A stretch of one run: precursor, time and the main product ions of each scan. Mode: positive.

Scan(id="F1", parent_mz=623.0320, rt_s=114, mz=[331.9429,351.9503,393.9627,413.9685,415.9670,455.9821,457.9784,475.9913,477.9851,478.9843,540.0045,541.0072,558.0136,623.0310], relInt=[8,6,17,11,12,15,6,18,32,6,84,10,27,100])

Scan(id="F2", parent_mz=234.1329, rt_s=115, mz=[104.0458,110.0503,114.0307,124.0534,132.0582,133.0662,134.0698,137.0235,137.0831,146.0761,159.0818,171.0434,221.9993,234.1333], relInt=[4,3,3,2,17,25,10,4,8,6,4,3,3,100])

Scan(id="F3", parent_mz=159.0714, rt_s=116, mz=[91.0274,92.0322,100.0900,115.0304,116.0309,117.0322,118.0406,119.0461,130.0418,131.0464,132.0568,142.0428,143.0507,159.0716], relInt=[89,7,7,9,5,40,100,17,9,11,15,6,9,32])

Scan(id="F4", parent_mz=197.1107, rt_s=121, mz=[80.0214,81.0215,86.0702,94.0020,94.0382,108.0547,124.0154,134.0750,136.0159,136.0889,137.0870,152.1091,161.0873,179.1354], relInt=[51,10,23,20,7,6,14,32,6,100,9,8,8,11])

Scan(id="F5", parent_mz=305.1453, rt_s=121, mz=[91.0278,105.0458,113.0368,121.0036,146.0601,174.0598,208.1173,212.0654,244.1435,248.1525,260.1508,288.1462,290.1880,305.1456], relInt=[4,7,5,5,4,4,5,7,8,4,7,24,6,100])

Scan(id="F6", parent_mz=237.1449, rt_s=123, mz=[91.0258,121.0042,123.0679,137.0248,137.0850,138.0869,149.0862,164.0866,165.0451,177.1169,191.1366,193.1545,219.1336,237.1450], relInt=[6,7,17,9,84,8,4,5,4,5,12,7,4,100])

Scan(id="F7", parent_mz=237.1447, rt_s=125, mz=[91.0283,95.0347,107.0248,109.0502,120.0538,123.0697,133.0608,137.0255,137.0849,138.0889,149.0897,177.0752,179.1371,237.1455], relInt=[3,4,4,4,3,11,4,8,100,11,3,3,5,78])

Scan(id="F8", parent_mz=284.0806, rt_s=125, mz=[106.0407,110.0465,160.0186,163.1028,177.1204,210.0750,219.1372,221.1501,236.1606,238.0708,239.0753,249.1434,267.1553,284.0789], relInt=[3,5,6,6,6,5,3,4,8,100,17,5,5,23])

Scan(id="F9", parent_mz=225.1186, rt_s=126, mz=[80.0216,94.0391,105.0198,117.0376,120.0569,121.0625,122.0733,124.0147,132.0568,147.0683,160.0560,181.1213,190.0796,209.1453], relInt=[16,10,16,8,9,8,100,16,8,13,11,9,13,11])

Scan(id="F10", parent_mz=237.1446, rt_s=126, mz=[95.0342,104.0280,120.0560,122.0602,123.0696,137.0260,137.0858,138.0876,149.0489,161.0874,177.1205,178.0706,193.1507,237.1445], relInt=[5,5,6,5,17,10,76,10,8,5,6,5,11,100])

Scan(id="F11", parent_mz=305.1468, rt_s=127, mz=[86.0691,91.0281,110.0437,123.0566,140.0831,208.1126,212.0648,241.0734,244.1411,260.1489,286.0938,288.1472,289.1525,305.1452], relInt=[3,3,5,4,3,3,9,3,10,3,3,25,8,100])

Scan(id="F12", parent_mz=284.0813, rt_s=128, mz=[110.0452,160.0194,163.1027,177.1207,220.0603,221.1481,235.1310,236.1601,237.1472,238.0713,239.0743,249.1455,267.1562,284.0787], relInt=[6,6,4,3,3,4,3,19,5,100,17,6,4,22])

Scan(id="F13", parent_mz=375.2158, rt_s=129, mz=[70.0356,112.0615,115.0633,116.0466,137.0737,158.0718,159.0725,165.0695,175.1001,254.1612,296.9988,316.1658,340.1732,375.2152], relInt=[10,10,9,13,16,45,6,6,28,6,8,8,7,100])

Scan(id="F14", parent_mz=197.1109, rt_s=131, mz=[80.0218,84.0540,86.0694,91.0282,94.0020,94.0382,106.0402,108.0563,124.0162,134.0743,135.0771,136.0896,137.0935,138.0415], relInt=[75,7,24,5,20,9,8,14,20,32,7,100,10,5])

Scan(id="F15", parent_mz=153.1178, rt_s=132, mz=[68.0187,78.0102,80.0219,82.0390,86.0689,91.0275,93.0294,94.0396,95.0330,106.0390,108.0583,110.0583,136.0888,137.0933], relInt=[5,4,100,5,13,10,7,10,5,9,13,5,25,8])

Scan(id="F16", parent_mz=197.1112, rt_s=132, mz=[80.0216,84.0535,86.0690,94.0021,94.0379,106.0414,108.0551,124.0167,134.0737,135.0754,136.0897,137.0922,138.0433,161.0873], relInt=[66,4,26,21,7,8,9,18,39,4,100,12,4,7])

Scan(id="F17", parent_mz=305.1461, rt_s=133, mz=[100.0491,105.0446,110.0468,121.0070,128.0463,212.0662,225.0730,241.0729,258.0971,260.1521,286.0941,288.1483,289.1506,305.1461], relInt=[2,9,2,2,2,9,2,3,3,2,2,18,3,100])

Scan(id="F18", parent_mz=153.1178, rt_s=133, mz=[79.0268,80.0211,81.0263,82.0365,84.0532,86.0700,91.0284,93.0310,105.0199,106.0403,108.0589,120.0584,136.0897,137.0938], relInt=[6,100,11,4,7,16,7,11,4,6,3,7,25,6])

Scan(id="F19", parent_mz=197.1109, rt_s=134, mz=[80.0215,86.0694,91.0274,94.0027,94.0391,106.0403,108.0558,119.0504,121.0642,124.0163,134.0741,136.0898,137.0925,161.0872], relInt=[77,22,4,20,6,4,10,4,5,20,38,100,8,4])

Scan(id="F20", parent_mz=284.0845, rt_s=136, mz=[160.0181,177.1196,210.0737,219.1326,238.0715,239.0745,249.1454,267.1578], relInt=[4,3,5,2,100,15,6,2])

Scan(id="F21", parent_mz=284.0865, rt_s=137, mz=[160.0195,177.1187,178.0311,210.0748,219.1323,238.0715,239.0747,249.1470,267.1575], relInt=[5,2,2,4,3,100,16,3,2])

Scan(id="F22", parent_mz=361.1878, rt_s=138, mz=[126.0686,134.0723,136.0891,140.0860,164.0878,186.0943,200.1109,205.1176,223.1279,225.1436,231.1333,279.1574,297.1685,359.2076], relInt=[60,75,83,87,40,77,72,54,48,100,93,54,40,48])

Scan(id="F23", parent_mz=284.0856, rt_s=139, mz=[160.0184,177.1199,191.1353,205.1154,219.1340,220.1360,221.1479,223.1279,237.1448,238.0714,239.0753,249.1461,250.1482,267.1569], relInt=[6,25,6,5,27,4,8,4,14,100,15,36,4,18])

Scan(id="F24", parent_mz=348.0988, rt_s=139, mz=[70.0365,110.0443,116.0461,117.0492,123.0201,126.0337,128.0447,137.0011,141.0000,148.0549,187.0903,191.0142,233.0296,329.1383], relInt=[20,14,87,11,17,8,9,78,9,12,10,11,100,11])

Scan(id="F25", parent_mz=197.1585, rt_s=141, mz=[70.0356,80.0222,91.0273,96.0410,109.0524,124.0533,137.0842,149.0879,153.1167,155.0368,165.0825,166.0859,183.0933,184.0957], relInt=[79,7,14,11,6,12,19,11,24,36,73,10,100,8])

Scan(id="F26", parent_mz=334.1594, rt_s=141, mz=[111.0556,116.0462,118.0405,121.0045,132.0584,137.0238,146.0374,175.0193,188.0518,216.1218,217.0332,218.0368,234.1334,235.1363], relInt=[6,13,4,14,6,5,7,5,8,13,18,3,100,5])

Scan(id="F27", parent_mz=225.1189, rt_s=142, mz=[80.0214,94.0023,94.0387,105.0189,114.0780,120.0569,122.0727,124.0159,147.0701,164.0982,181.1259,190.0792,223.1646,225.1195], relInt=[29,14,11,23,11,27,100,30,23,17,21,14,9,8])

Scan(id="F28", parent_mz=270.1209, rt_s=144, mz=[93.0063,110.0371,111.0060,112.0151,122.0358,124.0159,138.0328,152.0865,178.1038,180.0833,206.1007,209.1118,251.1262,252.1074], relInt=[24,25,30,29,23,41,44,22,22,100,76,22,26,22])

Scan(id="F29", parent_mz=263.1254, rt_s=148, mz=[70.0360,93.0439,103.0284,105.0438,110.0447,116.0465,120.0568,121.0604,159.0635,162.0331,173.0515,174.0599,218.1015,261.1103], relInt=[6,3,11,3,4,29,100,7,5,3,11,3,7,14])

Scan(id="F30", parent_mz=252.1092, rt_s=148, mz=[108.0193,109.0271,110.0352,118.0408,122.0366,132.0582,136.0532,160.0916,178.1036,188.0888,189.0928,206.1005,216.0856,234.0971], relInt=[10,15,14,25,39,43,14,79,56,100,11,99,48,43])

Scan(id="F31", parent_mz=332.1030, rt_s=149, mz=[70.0363,107.0234,116.0464,117.0499,121.0046,122.0075,158.0961,165.1190,175.0193,189.0370,193.1517,217.0332,218.0370,313.1472], relInt=[19,6,79,7,72,6,5,5,36,4,19,100,13,5])

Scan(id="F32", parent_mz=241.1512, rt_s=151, mz=[70.0361,112.0615,122.0727,148.0912,151.1022,163.1007,176.0876,179.1357,181.1139,185.0885,193.1522,205.1541,223.1646,224.1689], relInt=[100,8,3,5,4,3,10,5,5,11,8,7,22,3])

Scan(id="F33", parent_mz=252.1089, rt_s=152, mz=[108.0197,110.0354,118.0411,122.0365,132.0580,136.0527,145.0672,160.0917,161.0943,178.1038,206.1007,207.1037,216.0854,234.0973], relInt=[9,17,22,40,45,9,8,73,7,48,100,11,50,34])

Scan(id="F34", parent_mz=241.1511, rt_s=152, mz=[70.0360,71.0393,112.0621,137.0842,139.1021,148.0904,150.0952,151.1020,152.1081,176.0874,179.1362,193.1524,223.1641], relInt=[100,5,11,3,2,4,2,5,3,4,8,14,6])

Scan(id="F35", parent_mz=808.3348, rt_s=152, mz=[348.0930,380.1096,492.1647,536.1690,538.1705,539.1725,623.2241,633.2369,678.2701,679.2695,790.3223,791.3221,806.3394,808.3342], relInt=[1,1,1,3,17,4,1,2,5,2,4,3,6,100])

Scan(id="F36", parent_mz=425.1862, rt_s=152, mz=[114.0305,116.0459,120.0572,198.0738,228.0861,246.0990,263.1260,264.1099,265.1136,341.1401,342.1424,389.1632,390.1664,407.1741], relInt=[9,19,23,19,13,20,17,100,11,74,13,58,16,9])

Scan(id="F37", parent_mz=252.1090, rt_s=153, mz=[108.0198,109.0275,110.0352,118.0413,122.0365,132.0581,136.0532,160.0918,178.1037,206.1007,207.1046,208.0957,216.0856,234.0972], relInt=[12,10,19,30,46,56,9,76,48,100,12,12,52,35])

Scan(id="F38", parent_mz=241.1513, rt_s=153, mz=[70.0361,71.0394,112.0621,123.0675,139.1026,148.0907,176.0874,177.1205,179.1345,193.1528,197.0912,223.1643,225.1272,239.1623], relInt=[100,8,10,7,8,12,27,7,7,7,6,11,6,11])

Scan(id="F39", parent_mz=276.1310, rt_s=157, mz=[84.0169,86.0693,98.0336,99.0184,109.0036,114.0305,120.0569,126.0317,127.0158,176.1243,194.0998,214.1174,234.1337,262.1307], relInt=[11,39,12,19,26,36,11,100,12,19,63,14,14,37])

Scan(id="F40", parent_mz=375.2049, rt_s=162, mz=[125.0839,140.0851,144.0798,182.1000,183.0952,197.1116,200.1108,201.1134,218.1220,221.1486,228.1087,239.1605,240.1642,246.1195], relInt=[14,89,13,13,12,16,77,11,12,13,21,100,13,14])

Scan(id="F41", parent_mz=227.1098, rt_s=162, mz=[122.0610,149.0854,151.1020,152.1081,165.1186,177.1201,178.1276,179.1351,195.1314,196.1393,207.1320,207.1690,208.1721,225.1805], relInt=[7,8,26,8,23,30,35,30,20,18,19,61,9,100])

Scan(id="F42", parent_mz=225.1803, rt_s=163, mz=[123.0682,124.0886,149.0860,150.0935,151.1020,152.1093,177.1200,178.1271,179.1349,195.1318,196.1389,207.1688,208.1720,225.1806], relInt=[4,6,7,4,23,10,31,31,19,19,17,53,6,100])

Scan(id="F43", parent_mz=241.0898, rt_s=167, mz=[100.0497,109.0510,125.0840,128.0471,136.0770,137.0853,151.1019,152.1064,179.1356,180.1383,193.1520,221.1490,222.1520,239.1605], relInt=[4,5,4,5,6,6,33,4,100,12,8,30,3,16])

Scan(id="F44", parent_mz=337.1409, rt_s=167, mz=[93.0433,110.0103,121.0773,131.0621,135.9919,137.0236,138.0258,149.0748,153.0199,154.0054,154.0207,319.1299,320.1313,337.1410], relInt=[4,8,6,3,13,60,3,3,100,6,6,23,4,12])

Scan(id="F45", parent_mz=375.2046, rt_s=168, mz=[125.0843,140.0853,141.0885,144.0807,152.0863,182.0991,196.0794,197.1109,198.0951,200.1111,214.0906,228.1073,239.1606,246.1196], relInt=[7,100,8,7,7,9,8,9,8,29,8,7,29,7])

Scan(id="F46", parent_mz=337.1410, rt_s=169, mz=[93.0434,110.0102,121.0776,131.0628,135.9920,137.0237,138.0263,149.0756,153.0201,154.0049,154.0206,319.1297,320.1325,337.1412], relInt=[4,9,6,4,14,58,3,3,100,7,5,24,4,11])

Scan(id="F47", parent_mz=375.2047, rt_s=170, mz=[86.0690,88.0121,116.0831,137.0237,140.0853,144.0808,168.0824,184.1145,196.0795,197.1102,200.1105,214.0913,239.1609,316.1915], relInt=[13,22,14,12,100,24,16,12,13,12,33,13,43,17])

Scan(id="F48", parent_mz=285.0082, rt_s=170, mz=[70.0351,92.0229,108.0194,109.0228,110.0378,129.9947,155.9907,156.9941,205.1183,223.1275,247.1666,252.1572,265.1769,283.1895], relInt=[7,86,100,7,8,10,88,7,7,11,8,17,9,14])

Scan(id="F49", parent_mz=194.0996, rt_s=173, mz=[79.0268,91.0274,92.0231,93.0316,94.0384,106.0400,118.0413,121.0049,131.0635,132.0585,133.0657,137.0844,148.0906,149.0929], relInt=[20,32,43,25,16,54,18,36,39,18,19,30,100,16])

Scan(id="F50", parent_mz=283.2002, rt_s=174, mz=[70.0360,71.0392,103.0285,105.0439,107.0240,112.0626,131.0266,137.0851,149.0862,151.1019,193.0804,194.0873,205.1163,240.1812], relInt=[100,5,6,3,4,25,3,36,7,3,6,8,4,4])

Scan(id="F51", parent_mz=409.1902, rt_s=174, mz=[120.0568,125.0838,132.0581,137.0233,138.0698,140.0851,144.0592,174.0727,231.0969,234.0973,262.0943,273.1472,280.1063,348.2089], relInt=[30,17,45,18,14,100,16,14,20,72,27,98,28,55])

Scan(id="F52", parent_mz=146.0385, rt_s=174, mz=[65.0090,89.0121,90.0196,91.0276,92.0311,117.0334,118.0409,119.0436,146.0403], relInt=[5,4,7,100,9,66,68,6,2])

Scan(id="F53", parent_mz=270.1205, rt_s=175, mz=[84.0528,103.0294,109.0511,125.0839,135.0680,177.1196,178.1038,180.0832,191.1366,205.1531,206.1015,221.1484,239.1608,251.1601], relInt=[26,24,27,43,22,54,22,26,100,22,24,83,65,34])

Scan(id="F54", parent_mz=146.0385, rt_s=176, mz=[65.0093,89.0111,90.0204,91.0276,92.0312,117.0333,118.0410,119.0447], relInt=[3,4,5,100,7,66,66,7])

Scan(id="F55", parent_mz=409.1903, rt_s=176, mz=[120.0572,132.0583,140.0852,141.0880,146.0054,159.0635,160.0659,161.0787,178.0671,200.0204,234.0975,262.0946,273.1470,280.1049], relInt=[12,29,100,9,7,71,7,9,8,8,21,12,20,11])

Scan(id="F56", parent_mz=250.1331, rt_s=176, mz=[69.0405,86.9617,107.0480,111.0194,118.0414,120.0572,121.0653,132.0585,134.0742,147.0571,148.0906,178.1037,232.1550,235.1649], relInt=[44,15,100,15,25,34,15,17,48,18,38,22,77,23])

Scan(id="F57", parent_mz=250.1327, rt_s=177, mz=[69.0402,83.0217,107.0479,111.0197,115.0514,118.0412,120.0570,134.0747,139.1008,148.0903,155.0492,206.1366,232.1546,248.1489], relInt=[47,21,100,78,50,22,44,65,28,38,45,29,54,22])

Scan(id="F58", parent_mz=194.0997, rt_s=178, mz=[79.0261,91.0282,92.0234,93.0292,106.0406,107.0464,118.0413,120.0567,132.0590,133.0658,148.0903,149.0933,166.1029,167.1055], relInt=[14,8,18,7,34,11,9,9,12,13,64,7,100,7])

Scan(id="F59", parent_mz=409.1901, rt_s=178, mz=[110.0458,120.0578,132.0585,136.0532,137.0247,140.0855,159.0631,161.0788,178.0666,216.0832,224.0919,234.0980,262.0955,273.1465], relInt=[15,32,67,11,19,100,83,12,19,12,11,26,16,26])

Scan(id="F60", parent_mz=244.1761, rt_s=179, mz=[67.0246,72.0525,82.0377,84.0533,85.0564,102.0658,103.0689,105.0442,130.0634,131.0658,159.0638,198.1686], relInt=[2,6,3,100,6,58,3,2,37,3,7,4])

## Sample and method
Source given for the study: Several mushrooms species
Mass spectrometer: impact HD
Run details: setting: wild collected, mushroom festival, rural; material: mushroom fruiting body tissue; extract: methanol
Study: Mount Pisgah Mushrooms 2019 Samples
